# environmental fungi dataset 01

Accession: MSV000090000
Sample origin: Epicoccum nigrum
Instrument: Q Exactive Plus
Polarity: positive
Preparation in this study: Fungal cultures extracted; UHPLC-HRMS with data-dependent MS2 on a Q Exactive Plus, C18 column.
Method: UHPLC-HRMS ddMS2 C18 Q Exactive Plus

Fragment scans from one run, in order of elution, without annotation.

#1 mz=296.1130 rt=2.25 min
#	m/e	Relative intensity
1	72.081	41
2	151.039	53
3	179.034	173
4	196.060	68
5	208.060	46
6	250.107	1000
7	296.113	223

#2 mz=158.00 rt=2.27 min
#	m/e	Relative intensity
1	78.998	154
2	97.008	489
3	106.992	274
4	125.003	1000
5	139.018	47

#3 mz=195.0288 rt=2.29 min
#	m/e	Relative intensity
1	55.055	12
2	65.039	40
3	83.050	21
4	93.034	29
5	111.044	190
6	121.029	9
7	136.048	11
8	139.039	122
9	149.096	8
10	167.034	28
11	177.091	15
12	180.042	8
13	195.029	1000

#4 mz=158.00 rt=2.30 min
#	m/e	Relative intensity
1	78.998	135
2	97.008	470
3	106.992	278
4	125.003	1000
5	139.018	44

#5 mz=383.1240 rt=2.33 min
#	m/e	Relative intensity
1	118.065	203
2	132.081	50
3	144.081	88
4	146.060	416
5	151.039	81
6	179.034	112
7	188.071	1000
8	203.031	91
9	205.097	508
10	383.121	45

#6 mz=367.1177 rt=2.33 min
#	m/e	Relative intensity
1	179.033	133
2	190.078	246
3	202.077	184
4	203.086	101
5	205.101	302
6	208.060	192
7	215.085	100
8	218.072	168
9	229.102	145
10	232.089	91
11	233.096	216
12	261.091	692
13	264.123	302
14	273.090	136
15	275.107	150
16	279.101	205
17	285.091	148
18	289.086	323
19	291.100	115
20	292.118	94
21	303.101	452
22	307.096	1000
23	313.085	142
24	319.096	359
25	321.112	327
26	331.097	298
27	349.107	424
28	367.117	196

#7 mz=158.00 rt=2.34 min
#	m/e	Relative intensity
1	78.998	138
2	97.008	510
3	106.992	281
4	125.003	1000
5	139.018	50

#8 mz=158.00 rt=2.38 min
#	m/e	Relative intensity
1	78.998	147
2	97.008	503
3	106.992	287
4	125.003	1000
5	139.018	48

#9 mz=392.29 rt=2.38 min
#	m/e	Relative intensity
1	57.071	108
2	71.086	204
3	121.029	46
4	149.023	1000
5	150.027	443
6	167.034	152
7	168.038	83

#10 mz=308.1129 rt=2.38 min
#	m/e	Relative intensity
1	67.055	37
2	69.071	33
3	86.097	275
4	95.050	28
5	111.044	39
6	139.039	53
7	151.039	118
8	179.034	289
9	194.045	111
10	195.029	507
11	196.060	344
12	208.060	129
13	224.055	67
14	252.050	645
15	262.108	262
16	280.118	466
17	308.113	1000

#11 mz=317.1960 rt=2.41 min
#	m/e	Relative intensity
1	55.055	157
2	67.055	243
3	69.034	339
4	71.050	157
5	79.055	237
6	81.070	248
7	83.050	139
8	85.065	156
9	91.055	227
10	93.070	195
11	95.086	187
12	99.081	160
13	105.070	86
14	111.044	492
15	121.102	138
16	129.055	1000
17	135.117	148
18	137.060	186
19	165.091	154
20	185.133	140
21	193.086	173
22	245.153	222
23	263.164	344
24	271.075	165
25	281.175	435
26	299.055	157
27	299.187	249
28	317.196	179

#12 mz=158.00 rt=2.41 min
#	m/e	Relative intensity
1	78.998	146
2	97.008	505
3	106.992	283
4	125.003	1000
5	139.018	50

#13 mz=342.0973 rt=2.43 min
#	m/e	Relative intensity
1	79.055	44
2	103.055	109
3	120.081	250
4	139.039	46
5	195.029	243
6	268.097	52
7	296.092	1000
8	314.102	90
9	342.097	405

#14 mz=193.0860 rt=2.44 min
#	m/e	Relative intensity
1	91.055	49
2	119.086	43
3	123.081	33
4	129.070	34
5	135.080	42
6	137.060	76
7	137.096	29
8	147.081	58
9	151.075	83
10	160.052	34
11	163.075	113
12	165.091	585
13	175.075	148
14	193.086	1000

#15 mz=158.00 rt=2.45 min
#	m/e	Relative intensity
1	78.998	144
2	97.008	482
3	106.992	292
4	125.003	1000
5	139.018	47

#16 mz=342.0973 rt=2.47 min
#	m/e	Relative intensity
1	79.055	49
2	103.055	116
3	120.081	241
4	194.045	47
5	195.029	234
6	222.091	44
7	268.097	64
8	296.092	1000
9	314.102	96
10	342.097	390

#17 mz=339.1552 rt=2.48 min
#	m/e	Relative intensity
1	53.932	82
2	69.071	136
3	149.120	112
4	162.054	169
5	165.066	161
6	178.050	214
7	193.061	523
8	205.062	145
9	207.076	145
10	208.060	569
11	218.069	173
12	220.084	117
13	244.096	144
14	261.123	760
15	263.140	643
16	302.684	93
17	307.129	1000

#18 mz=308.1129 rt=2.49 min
#	m/e	Relative intensity
1	67.055	29
2	69.071	149
3	86.097	460
4	111.044	42
5	138.055	42
6	139.039	57
7	151.038	101
8	166.050	32
9	178.050	39
10	179.034	194
11	194.045	196
12	195.029	530
13	196.060	191
14	206.045	73
15	206.118	38
16	208.061	85
17	224.055	32
18	234.112	49
19	252.050	429
20	262.107	514
21	280.118	427
22	308.113	1000

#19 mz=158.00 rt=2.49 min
#	m/e	Relative intensity
1	78.998	147
2	97.008	472
3	106.992	282
4	125.003	1000
5	139.018	48

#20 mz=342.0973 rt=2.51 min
#	m/e	Relative intensity
1	86.097	46
2	103.055	165
3	120.081	267
4	195.029	226
5	222.091	49
6	268.097	72
7	294.076	52
8	296.092	1000
9	314.101	113
10	342.097	400

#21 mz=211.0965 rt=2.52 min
#	m/e	Relative intensity
1	129.070	47
2	137.060	90
3	147.080	49
4	160.052	48
5	165.091	126
6	175.075	192
7	178.062	50
8	193.086	1000

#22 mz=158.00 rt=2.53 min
#	m/e	Relative intensity
1	78.998	141
2	97.008	492
3	106.992	282
4	125.003	1000
5	139.018	48

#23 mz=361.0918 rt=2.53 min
#	m/e	Relative intensity
1	181.049	1000
2	315.086	119
3	343.081	71
4	361.090	198

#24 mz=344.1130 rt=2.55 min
#	m/e	Relative intensity
1	91.055	99
2	105.070	68
3	120.081	59
4	151.039	119
5	179.034	200
6	298.107	1000
7	344.113	315

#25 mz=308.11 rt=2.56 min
#	m/e	Relative intensity
1	66.008	53
2	69.071	55
3	86.097	201
4	138.055	43
5	150.055	85
6	151.039	233
7	164.071	80
8	178.050	140
9	179.034	302
10	194.045	78
11	195.029	301
12	196.060	334
13	206.045	309
14	206.118	41
15	208.060	55
16	220.061	59
17	234.113	75
18	252.050	615
19	262.107	1000
20	280.118	154
21	308.113	736

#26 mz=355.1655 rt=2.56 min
#	m/e	Relative intensity
1	95.086	47
2	118.066	46
3	123.081	98
4	130.065	64
5	144.081	1000
6	146.060	195
7	151.075	809
8	188.071	348
9	200.071	43
10	205.097	373
11	208.061	41
12	217.097	832
13	264.123	95
14	310.128	114
15	338.138	70
16	355.165	66

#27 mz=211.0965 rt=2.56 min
#	m/e	Relative intensity
1	129.070	43
2	137.060	102
3	147.080	55
4	151.039	41
5	160.052	44
6	165.091	123
7	175.076	187
8	179.034	56
9	193.086	1000

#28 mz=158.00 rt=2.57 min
#	m/e	Relative intensity
1	78.998	124
2	97.008	473
3	106.992	274
4	125.003	1000
5	139.018	44

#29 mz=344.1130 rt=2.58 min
#	m/e	Relative intensity
1	91.055	95
2	105.070	71
3	120.081	53
4	151.039	115
5	179.034	174
6	298.107	1000
7	344.113	336

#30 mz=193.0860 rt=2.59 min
#	m/e	Relative intensity
1	83.013	20
2	91.055	37
3	119.086	27
4	129.070	32
5	133.101	15
6	137.060	56
7	137.096	10
8	147.080	62
9	151.075	21
10	157.065	22
11	160.052	35
12	163.075	27
13	165.091	231
14	175.075	209
15	178.062	25
16	193.086	1000

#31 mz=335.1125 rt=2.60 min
#	m/e	Relative intensity
1	169.064	122
2	181.050	131
3	197.060	144
4	205.050	90
5	215.070	147
6	223.060	83
7	237.076	69
8	243.065	79
9	261.076	1000
10	267.050	120
11	279.086	434
12	317.103	221
13	335.112	143

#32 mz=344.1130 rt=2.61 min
#	m/e	Relative intensity
1	91.055	86
2	105.070	55
3	120.081	50
4	151.039	103
5	179.034	200
6	298.107	1000
7	344.113	340

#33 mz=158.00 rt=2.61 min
#	m/e	Relative intensity
1	78.998	133
2	97.008	466
3	106.992	271
4	125.003	1000
5	139.018	46

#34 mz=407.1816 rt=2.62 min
#	m/e	Relative intensity
1	179.034	270
2	196.061	138
3	208.060	371
4	222.077	70
5	264.123	1000
6	292.118	607
7	407.180	120

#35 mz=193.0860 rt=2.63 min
#	m/e	Relative intensity
1	83.013	23
2	91.055	30
3	119.086	45
4	129.070	43
5	135.080	21
6	137.060	59
7	137.096	19
8	147.081	65
9	151.075	37
10	157.065	22
11	160.052	33
12	163.075	23
13	165.091	315
14	175.075	162
15	178.062	43
16	193.086	1000

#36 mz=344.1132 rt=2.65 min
#	m/e	Relative intensity
1	91.055	99
2	105.070	65
3	120.081	51
4	151.039	116
5	179.034	180
6	298.107	1000
7	344.113	304

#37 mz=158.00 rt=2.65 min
#	m/e	Relative intensity
1	78.998	147
2	97.008	476
3	106.992	283
4	125.003	1000
5	139.018	44

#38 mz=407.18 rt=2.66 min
#	m/e	Relative intensity
1	69.071	66
2	179.034	316
3	196.061	94
4	208.061	380
5	222.077	82
6	248.092	93
7	264.123	1000
8	292.118	582
9	407.182	202

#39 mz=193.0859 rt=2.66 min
#	m/e	Relative intensity
1	59.050	10
2	67.055	10
3	83.013	21
4	91.055	27
5	119.086	27
6	129.070	43
7	133.101	9
8	137.060	61
9	147.081	54
10	151.075	30
11	157.065	22
12	160.052	34
13	163.075	28
14	165.091	228
15	175.075	173
16	178.063	31
17	193.086	1000

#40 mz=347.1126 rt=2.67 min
#	m/e	Relative intensity
1	55.055	71
2	83.050	56
3	153.055	45
4	181.049	401
5	249.039	39
6	267.050	817
7	291.050	114
8	347.112	1000

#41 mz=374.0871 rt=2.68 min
#	m/e	Relative intensity
1	178.050	115
2	224.055	78
3	252.049	77
4	328.083	65
5	356.076	1000
6	374.088	105

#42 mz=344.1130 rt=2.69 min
#	m/e	Relative intensity
1	91.055	64
2	105.070	47
3	120.081	57
4	151.039	96
5	179.034	190
6	298.107	1000
7	344.113	324

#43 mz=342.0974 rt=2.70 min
#	m/e	Relative intensity
1	79.055	61
2	103.055	134
3	120.081	286
4	139.039	46
5	194.045	51
6	195.029	252
7	268.096	63
8	296.092	1000
9	314.102	85
10	342.097	461

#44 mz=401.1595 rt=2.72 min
#	m/e	Relative intensity
1	123.081	113
2	139.076	45
3	151.075	1000
4	383.149	85
5	401.161	286

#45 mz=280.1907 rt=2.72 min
#	m/e	Relative intensity
1	124.039	553
2	138.055	159
3	149.023	50
4	150.027	51
5	166.086	97
6	192.101	51
7	262.180	1000

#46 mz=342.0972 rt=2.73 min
#	m/e	Relative intensity
1	79.055	56
2	103.055	145
3	120.081	265
4	194.044	47
5	195.029	241
6	268.096	44
7	296.091	1000
8	314.103	101
9	342.097	453

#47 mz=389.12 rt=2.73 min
#	m/e	Relative intensity
1	283.096	58
2	300.099	142
3	310.082	87
4	311.091	365
5	328.095	212
6	353.102	184
7	371.112	1000
8	389.125	80

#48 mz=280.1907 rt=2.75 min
#	m/e	Relative intensity
1	124.039	540
2	138.055	147
3	166.086	72
4	192.102	62
5	206.081	44
6	262.180	1000

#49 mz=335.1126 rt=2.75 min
#	m/e	Relative intensity
1	67.055	75
2	79.055	121
3	99.044	122
4	109.065	148
5	123.044	68
6	125.060	66
7	149.060	223
8	153.055	415
9	177.054	118
10	183.065	616
11	203.033	58
12	205.050	1000
13	257.082	80
14	275.091	317
15	285.076	115
16	303.086	65
17	335.112	332

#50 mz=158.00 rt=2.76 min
#	m/e	Relative intensity
1	78.998	159
2	97.008	490
3	106.992	280
4	125.003	1000
5	139.018	54

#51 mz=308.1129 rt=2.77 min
#	m/e	Relative intensity
1	66.060	42
2	67.055	34
3	69.071	46
4	86.097	323
5	139.039	73
6	151.039	141
7	162.055	28
8	178.050	40
9	179.034	262
10	190.050	36
11	194.045	127
12	195.029	492
13	196.060	328
14	208.060	129
15	224.055	48
16	252.050	651
17	262.107	271
18	280.118	396
19	308.113	1000
